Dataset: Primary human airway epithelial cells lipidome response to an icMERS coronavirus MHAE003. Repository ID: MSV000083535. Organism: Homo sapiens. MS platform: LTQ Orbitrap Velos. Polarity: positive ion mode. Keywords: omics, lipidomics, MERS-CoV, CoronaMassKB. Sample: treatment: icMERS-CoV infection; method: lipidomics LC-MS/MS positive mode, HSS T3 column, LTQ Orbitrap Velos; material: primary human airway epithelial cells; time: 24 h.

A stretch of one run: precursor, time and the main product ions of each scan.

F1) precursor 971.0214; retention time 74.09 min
- 647.9639 = 2.4
- 649.1057 = 2.4
- 687.9976 = 7.8
- 714.0626 = 2.6
- 813.3413 = 2.3
- 827.1384 = 2.4
- 882.3325 = 2.4
- 895.2736 = 2.1
- 896.4158 = 2.2
- 897.3982 = 2.1
- 910.4873 = 3.3
- 911.4037 = 4.5
- 912.4272 = 3.0
- 913.3546 = 5.5
- 914.2563 = 25.4
- 915.2399 = 31.5
- 918.3329 = 4.0
- 925.3752 = 5.1
- 929.3320 = 2.4
- 934.4625 = 2.8
- 935.3560 = 8.9
- 936.3282 = 15.5
- 939.3475 = 4.7
- 941.3405 = 3.2
- 943.4564 = 3.0
- 952.3521 = 30.2
- 953.3416 = 100.0
- 954.3068 = 83.9

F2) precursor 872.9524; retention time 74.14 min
- 184.1252 = 4.0
- 517.8383 = 4.9
- 536.9073 = 3.8
- 548.7947 = 3.9
- 573.8453 = 4.5
- 588.9347 = 4.6
- 604.9735 = 4.9
- 606.8950 = 3.9
- 618.9738 = 3.8
- 636.9800 = 55.2
- 687.9177 = 13.5
- 733.2042 = 3.7
- 775.1309 = 10.6
- 789.0818 = 4.9
- 812.8567 = 7.3
- 814.0797 = 4.0
- 815.1255 = 18.9
- 816.1567 = 8.4
- 817.1356 = 16.0
- 830.5830 = 4.1
- 831.3116 = 5.4
- 837.2993 = 5.9
- 838.1949 = 26.4
- 841.1438 = 6.9
- 845.3080 = 3.7
- 854.2394 = 14.5
- 855.2112 = 100.0
- 856.2604 = 62.8

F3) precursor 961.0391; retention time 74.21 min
- 605.8682 = 2.1
- 606.9236 = 4.2
- 608.0017 = 2.6
- 634.9491 = 3.8
- 635.9170 = 3.1
- 636.9572 = 2.6
- 661.8810 = 2.9
- 662.8163 = 2.4
- 719.8939 = 2.3
- 849.1570 = 2.1
- 876.3473 = 1.8
- 898.3549 = 3.8
- 899.3033 = 5.0
- 900.3167 = 8.3
- 904.2106 = 3.9
- 905.1635 = 4.1
- 908.2847 = 10.9
- 917.3300 = 1.8
- 924.3445 = 2.2
- 926.1713 = 100.0
- 926.9806 = 5.7
- 929.6279 = 1.9
- 930.4005 = 2.5
- 933.3486 = 1.9
- 942.3988 = 15.1
- 943.4967 = 45.5
- 944.2554 = 88.2
- 945.1489 = 1.8

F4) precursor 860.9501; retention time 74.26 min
- 548.9234 = 5.4
- 576.9321 = 5.1
- 590.8610 = 5.3
- 604.8983 = 4.1
- 843.2917 = 63.9
- 844.2257 = 100.0

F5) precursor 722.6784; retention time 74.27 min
- 106.9935 = 3.3
- 133.0859 = 7.3
- 184.0709 = 3.8
- 233.8787 = 3.2
- 269.1154 = 2.8
- 291.2298 = 4.2
- 321.3887 = 3.3
- 338.3784 = 12.7
- 352.3918 = 11.1
- 368.9031 = 3.5
- 474.0381 = 2.7
- 475.7224 = 3.1
- 485.2171 = 2.7
- 516.2261 = 2.8
- 576.6425 = 15.5
- 632.7052 = 100.0
- 650.3588 = 3.2
- 703.7875 = 5.7

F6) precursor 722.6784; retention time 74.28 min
- 357.6840 = 2.1
- 438.2533 = 2.7
- 509.5912 = 1.9
- 576.9543 = 15.5
- 577.9790 = 3.0
- 579.7341 = 2.9
- 595.5851 = 2.6
- 604.9949 = 6.3
- 605.8734 = 2.2
- 624.9784 = 2.2
- 625.8423 = 1.8
- 632.9865 = 100.0
- 633.8695 = 5.5
- 635.0293 = 3.5
- 646.7523 = 3.3
- 662.3594 = 17.8
- 663.4620 = 5.6
- 664.5876 = 4.8
- 665.9730 = 3.0
- 666.6765 = 2.8
- 679.9977 = 4.1
- 680.6694 = 2.8
- 687.9058 = 1.9
- 693.0518 = 3.3
- 704.0955 = 10.7
- 704.9652 = 27.3
- 705.7961 = 54.4
- 706.7810 = 2.2

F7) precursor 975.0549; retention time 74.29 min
- 217.2332 = 3.2
- 606.9524 = 2.7
- 648.1985 = 2.5
- 649.9174 = 3.6
- 651.7656 = 4.8
- 663.8158 = 2.9
- 674.9949 = 2.6
- 675.8469 = 14.2
- 677.9379 = 6.1
- 703.9626 = 6.7
- 718.1226 = 3.5
- 899.1638 = 5.0
- 900.1073 = 4.9
- 912.3062 = 5.5
- 914.3788 = 2.6
- 915.5255 = 3.7
- 917.2362 = 2.8
- 918.1965 = 4.5
- 919.2615 = 7.3
- 920.1687 = 9.8
- 922.3003 = 22.9
- 928.2704 = 2.5
- 938.9231 = 4.6
- 940.3088 = 87.0
- 956.4929 = 26.2
- 957.4493 = 53.4
- 958.3203 = 100.0
- 959.3151 = 3.9

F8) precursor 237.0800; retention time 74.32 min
- 116.9680 = 37.0
- 134.9785 = 3.9
- 152.9889 = 1.5
- 195.0359 = 100.0
- 237.0828 = 10.8

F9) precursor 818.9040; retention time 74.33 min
- 534.8766 = 11.0
- 562.9126 = 14.2
- 591.0565 = 8.6
- 633.9001 = 15.4
- 758.9414 = 14.0
- 773.2040 = 10.5
- 801.1686 = 100.0
- 802.1494 = 76.2

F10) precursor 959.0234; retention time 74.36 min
- 538.8090 = 3.4
- 635.0038 = 1.3
- 866.2716 = 1.1
- 885.3837 = 2.8
- 903.1935 = 1.0
- 906.2751 = 10.5
- 922.4329 = 1.3
- 923.5730 = 7.3
- 924.3098 = 100.0
- 925.0607 = 3.0
- 940.3094 = 7.1
- 941.3318 = 21.0
- 942.2975 = 34.6

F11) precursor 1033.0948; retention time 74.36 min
- 149.0621 = 8.5
- 165.0736 = 8.3
- 177.0562 = 8.8
- 184.0731 = 100.0
- 192.0621 = 8.7
- 209.1000 = 9.2
- 240.8213 = 10.1
- 352.8227 = 8.2
- 461.4918 = 8.5
- 504.0584 = 10.1
- 568.2806 = 11.6
- 664.0574 = 9.8
- 707.7352 = 8.7
- 784.1223 = 9.9
- 976.8680 = 46.9
- 1015.0461 = 13.8

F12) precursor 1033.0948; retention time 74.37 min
- 499.7227 = 6.0
- 555.8486 = 7.1
- 579.7688 = 7.4
- 732.2571 = 6.1
- 733.1141 = 5.6
- 753.0221 = 7.3
- 776.1984 = 9.2
- 777.1666 = 6.5
- 794.8849 = 8.1
- 949.1637 = 6.5
- 962.4050 = 5.9
- 970.2922 = 15.9
- 975.4662 = 10.6
- 976.3422 = 6.6
- 977.2026 = 59.5
- 978.2064 = 10.8
- 980.4834 = 12.0
- 984.1287 = 10.4
- 987.3192 = 8.3
- 997.4675 = 10.5
- 998.4248 = 34.4
- 999.3136 = 6.4
- 1000.2036 = 45.7
- 1002.6097 = 6.1
- 1003.5238 = 6.4
- 1014.5033 = 11.7
- 1015.3491 = 100.0
- 1016.2520 = 35.9

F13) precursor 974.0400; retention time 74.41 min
- 381.6937 = 4.3
- 510.8526 = 4.6
- 511.7946 = 4.0
- 592.6780 = 4.1
- 606.9814 = 8.7
- 649.1003 = 4.4
- 650.1238 = 4.1
- 651.0413 = 4.0
- 666.1217 = 4.3
- 705.1302 = 4.2
- 717.0387 = 7.3
- 718.0631 = 5.7
- 799.9926 = 4.3
- 887.3254 = 4.7
- 890.2268 = 5.8
- 914.4779 = 7.5
- 916.2759 = 8.2
- 917.2667 = 7.0
- 918.2861 = 8.2
- 921.3629 = 11.8
- 938.3715 = 18.8
- 939.3269 = 71.4
- 942.2699 = 5.8
- 943.4386 = 4.8
- 944.1371 = 4.1
- 955.3960 = 51.5
- 956.3706 = 91.6
- 957.3417 = 100.0

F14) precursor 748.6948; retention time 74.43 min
- 145.0616 = 9.1
- 184.0732 = 100.0
- 185.0767 = 11.6
- 268.2997 = 12.8
- 270.3136 = 16.2
- 271.3174 = 10.1
- 272.2974 = 14.8
- 282.3173 = 10.2
- 296.3311 = 40.1
- 300.3252 = 28.6
- 324.3614 = 11.4
- 326.3770 = 12.3
- 352.3935 = 18.7
- 356.3854 = 10.4
- 421.1739 = 8.3
- 464.5197 = 19.1
- 492.5444 = 23.1
- 520.5777 = 11.4
- 539.6940 = 8.5
- 613.2022 = 8.4
- 702.7440 = 19.2
- 729.7915 = 22.2
- 730.8145 = 59.7
- 748.7002 = 32.0

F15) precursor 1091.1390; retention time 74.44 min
- 109.1015 = 3.0
- 113.0597 = 3.9
- 119.0764 = 1.2
- 131.0705 = 4.6
- 149.0573 = 1.3
- 179.9400 = 1.2
- 294.1066 = 1.4
- 395.1660 = 1.2
- 395.9805 = 1.3
- 517.3929 = 2.0
- 573.2928 = 1.5
- 575.2130 = 1.3
- 590.4285 = 1.3
- 629.5203 = 7.6
- 874.8449 = 1.4
- 922.8220 = 12.9
- 965.0819 = 1.4
- 977.8845 = 12.0
- 978.8834 = 100.0
- 1033.9594 = 2.8
- 1034.9445 = 47.4
- 1091.1449 = 34.7

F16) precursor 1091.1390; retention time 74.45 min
- 629.8214 = 2.3
- 978.2822 = 1.3
- 979.2683 = 12.1
- 990.4784 = 1.2
- 1034.3226 = 10.8
- 1035.2614 = 100.0
- 1036.3077 = 2.6
- 1037.3185 = 1.2
- 1072.6357 = 2.6
- 1073.4916 = 4.3

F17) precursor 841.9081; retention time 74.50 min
- 184.0786 = 7.1
- 463.6514 = 5.5
- 477.6774 = 4.2
- 505.7732 = 6.5
- 533.7688 = 4.9
- 547.7368 = 6.5
- 559.7958 = 4.0
- 561.8361 = 4.3
- 575.7677 = 6.8
- 587.8311 = 3.7
- 588.8022 = 4.7
- 589.9133 = 6.6
- 603.9246 = 6.1
- 617.9167 = 5.9
- 631.9117 = 7.5
- 645.9584 = 6.2
- 659.8853 = 6.2
- 673.9178 = 6.8
- 688.0266 = 9.3
- 702.0582 = 5.6
- 716.0090 = 7.1
- 730.0245 = 5.3
- 757.9954 = 9.2
- 772.1343 = 5.1
- 783.9913 = 4.5
- 786.1359 = 11.8
- 824.0725 = 100.0
- 825.1143 = 5.2

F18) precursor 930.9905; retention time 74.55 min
- 575.8813 = 1.4
- 594.8829 = 4.6
- 878.2266 = 1.6
- 896.2256 = 3.1
- 912.3801 = 1.3
- 913.5247 = 11.9
- 914.2750 = 100.0
- 915.3009 = 2.0

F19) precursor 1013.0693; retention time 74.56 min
- 593.9845 = 1.9
- 606.7444 = 1.9
- 684.5717 = 2.5
- 691.9279 = 3.3
- 729.8517 = 4.1
- 747.0939 = 2.1
- 758.1584 = 2.8
- 760.2292 = 2.7
- 773.1730 = 1.9
- 873.3926 = 1.9
- 936.3000 = 3.3
- 940.3995 = 5.8
- 941.4290 = 2.7
- 954.3541 = 4.4
- 956.1455 = 4.0
- 957.2185 = 5.4
- 958.2571 = 32.3
- 968.5338 = 5.0
- 969.5461 = 3.4
- 971.1808 = 2.7
- 972.2649 = 2.2
- 978.2108 = 16.1
- 979.2495 = 7.2
- 980.4183 = 2.7
- 983.5508 = 6.3
- 996.2819 = 100.0
- 997.1141 = 10.4
- 997.8943 = 6.5

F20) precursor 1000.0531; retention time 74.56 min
- 95.0172 = 22.6
- 127.9521 = 24.2
- 137.1344 = 24.8
- 138.8866 = 26.6
- 232.9842 = 28.2
- 243.1741 = 100.0
- 478.9861 = 20.9
- 492.2943 = 26.4
- 982.0721 = 50.6

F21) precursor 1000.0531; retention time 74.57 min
- 537.8078 = 2.1
- 542.6648 = 1.8
- 677.2548 = 2.1
- 704.6205 = 2.0
- 713.7495 = 3.1
- 790.1603 = 2.5
- 887.7632 = 3.5
- 900.4958 = 1.9
- 914.3608 = 1.8
- 922.2350 = 1.9
- 924.1554 = 2.8
- 926.1893 = 1.9
- 930.4041 = 1.9
- 940.3767 = 3.5
- 941.1886 = 1.9
- 942.2163 = 3.7
- 943.1776 = 2.3
- 944.2378 = 7.9
- 953.3339 = 1.9
- 958.5016 = 2.8
- 964.3971 = 8.2
- 965.3647 = 4.6
- 968.1738 = 2.0
- 972.5177 = 3.2
- 980.7089 = 2.5
- 982.3077 = 100.0
- 983.2194 = 15.6
- 984.0723 = 3.8

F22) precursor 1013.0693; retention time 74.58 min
- 729.0653 = 2.1
- 743.2172 = 2.1
- 745.0823 = 2.5
- 747.1165 = 3.3
- 761.8444 = 2.4
- 773.1825 = 2.1
- 775.1857 = 3.1
- 897.1504 = 2.7
- 937.2596 = 2.4
- 939.3071 = 2.6
- 952.2968 = 2.5
- 953.4142 = 5.0
- 954.3562 = 5.2
- 955.3783 = 4.7
- 957.2384 = 26.4
- 958.3868 = 2.0
- 965.5115 = 2.3
- 966.4011 = 3.3
- 967.3997 = 3.3
- 971.4327 = 3.0
- 977.3052 = 6.4
- 978.3821 = 7.7
- 980.6404 = 4.3
- 981.4458 = 7.0
- 983.1863 = 3.9
- 985.5000 = 4.4
- 995.3210 = 100.0
- 996.4072 = 13.3

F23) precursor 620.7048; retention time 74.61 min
- 619.6940 = 10.9
- 620.3555 = 0.6
- 620.4034 = 0.6
- 620.4500 = 0.6
- 620.4955 = 0.8
- 620.7059 = 100.0
- 620.9174 = 0.7
- 620.9637 = 0.8
- 621.0101 = 0.6

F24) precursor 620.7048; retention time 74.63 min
- 620.1567 = 14.2
- 621.0025 = 100.0

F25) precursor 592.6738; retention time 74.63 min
- 591.6639 = 29.8
- 592.3420 = 0.6
- 592.3853 = 0.6
- 592.4299 = 0.7
- 592.4711 = 0.7
- 592.5151 = 0.7
- 592.6745 = 100.0
- 592.8239 = 0.6
- 592.8641 = 0.7
- 592.9083 = 0.6
- 592.9507 = 0.5

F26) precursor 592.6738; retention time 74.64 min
- 591.9821 = 33.2
- 592.9329 = 100.0

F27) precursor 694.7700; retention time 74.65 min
- 380.6959 = 5.5
- 381.6741 = 7.4
- 676.1133 = 100.0
- 677.1097 = 12.6

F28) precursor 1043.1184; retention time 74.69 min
- 629.9452 = 3.3
- 687.9854 = 3.0
- 703.0411 = 2.9
- 717.9661 = 2.6
- 719.8583 = 2.9
- 789.8555 = 3.0
- 791.8280 = 2.6
- 800.2568 = 3.0
- 873.4692 = 2.7
- 887.3196 = 3.1
- 983.4484 = 8.9
- 984.3774 = 3.5
- 985.7035 = 9.9
- 986.4523 = 4.7
- 987.3132 = 17.7
- 996.4258 = 5.7
- 997.4468 = 4.5
- 998.4423 = 3.7
- 1001.5403 = 4.8
- 1007.3584 = 9.6
- 1008.2184 = 6.8
- 1009.2295 = 3.5
- 1010.8108 = 4.9
- 1013.5245 = 8.6
- 1024.7892 = 14.4
- 1025.4694 = 100.0
- 1026.3785 = 19.2
- 1031.2504 = 2.8

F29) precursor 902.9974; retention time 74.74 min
- 547.8112 = 3.6
- 576.9017 = 5.2
- 590.9484 = 5.2
- 594.9894 = 14.7
- 595.9927 = 4.1
- 603.6746 = 21.6
- 605.8738 = 3.2
- 647.0421 = 3.6
- 647.9550 = 3.0
- 664.9893 = 2.7
- 666.0078 = 11.1
- 667.0676 = 39.9
- 843.1736 = 4.6
- 845.1492 = 3.7
- 867.2134 = 4.5
- 868.2343 = 6.5
- 884.3474 = 23.0
- 885.2765 = 65.5
- 886.1912 = 100.0

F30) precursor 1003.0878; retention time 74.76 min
- 123.1170 = 4.8
- 163.0131 = 4.2
- 184.0172 = 4.0
- 184.0732 = 13.5
- 194.8972 = 4.0
- 203.1430 = 8.9
- 265.7497 = 4.9
- 327.1338 = 4.0
- 363.4449 = 6.1
- 391.4405 = 3.9
- 566.6550 = 4.3
- 585.7966 = 4.4
- 622.6987 = 6.0
- 855.7700 = 4.6
- 942.0687 = 4.6
- 985.0810 = 10.0
- 1003.0760 = 100.0
